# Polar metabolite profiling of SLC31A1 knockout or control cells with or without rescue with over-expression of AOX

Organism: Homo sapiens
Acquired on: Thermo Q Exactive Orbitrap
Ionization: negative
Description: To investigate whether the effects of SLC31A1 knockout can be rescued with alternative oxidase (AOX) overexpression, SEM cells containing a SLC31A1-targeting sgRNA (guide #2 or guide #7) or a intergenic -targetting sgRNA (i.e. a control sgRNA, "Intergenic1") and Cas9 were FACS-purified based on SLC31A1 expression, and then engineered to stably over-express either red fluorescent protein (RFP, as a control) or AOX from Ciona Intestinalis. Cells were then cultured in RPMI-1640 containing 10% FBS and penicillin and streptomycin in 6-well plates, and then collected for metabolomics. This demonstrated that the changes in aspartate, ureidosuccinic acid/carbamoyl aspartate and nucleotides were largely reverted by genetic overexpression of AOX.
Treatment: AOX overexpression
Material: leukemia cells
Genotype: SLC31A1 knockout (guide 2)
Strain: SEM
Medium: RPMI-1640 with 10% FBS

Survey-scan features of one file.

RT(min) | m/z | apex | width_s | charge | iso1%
6.87 | 313.105 | 8.5e4 | 19 | - | -
6.88 | 589.994 | 7.6e4 | 6 | - | -
6.89 | 146.046 | 1.3e6 | 22 | 1 | 7
6.89 | 275.021 | 5.9e5 | 13 | - | -
6.89 | 135.056 | 5.7e5 | 37 | - | -
6.89 | 169.062 | 2.6e5 | 27 | - | -
6.89 | 235.046 | 2.5e5 | 21 | - | -
6.89 | 126.905 | 2.4e5 | 18 | - | -
6.89 | 203.020 | 2.1e5 | 21 | - | -
6.89 | 229.083 | 2.0e5 | 8 | - | -
6.89 | 133.041 | 1.5e5 | 9 | - | -
6.89 | 381.970 | 1.1e5 | 14 | - | -
6.91 | 319.048 | 1.3e6 | 12 | 1 | 11
6.91 | 122.086 | 9.7e5 | 15 | - | -
6.91 | 152.083 | 5.2e5 | 37 | - | -
6.91 | 366.996 | 5.2e5 | 18 | - | -
6.91 | 363.038 | 4.2e5 | 11 | - | -
6.91 | 318.052 | 2.9e5 | 15 | - | -
6.91 | 588.992 | 2.5e5 | 10 | - | -
6.91 | 593.959 | 2.4e5 | 15 | - | -
6.91 | 126.020 | 2.4e5 | 27 | - | -
6.91 | 307.067 | 2.2e5 | 23 | - | -
6.91 | 139.999 | 2.2e5 | 21 | - | -
6.91 | 103.040 | 1.7e5 | 21 | - | -
6.91 | 361.022 | 1.7e5 | 16 | - | -
6.91 | 130.040 | 1.7e5 | 13 | - | -
6.91 | 140.035 | 1.6e5 | 9 | - | -
6.91 | 205.035 | 1.6e5 | 21 | - | -
6.91 | 280.104 | 1.5e5 | 11 | - | -
6.91 | 274.025 | 1.2e5 | 11 | - | -
6.91 | 185.009 | 1.1e5 | 9 | - | -
6.91 | 228.051 | 1.0e5 | 9 | - | -
6.91 | 233.067 | 9.7e4 | 16 | - | -
6.91 | 373.022 | 9.6e4 | 7 | - | -
6.91 | 320.069 | 9.0e4 | 8 | - | -
6.91 | 406.993 | 8.3e4 | 7 | - | -
6.93 | 390.037 | 8.4e5 | 12 | - | -
6.93 | 258.062 | 3.3e5 | 22 | - | -
6.93 | 377.073 | 2.5e5 | 24 | - | -
6.93 | 493.064 | 2.3e5 | 16 | - | -
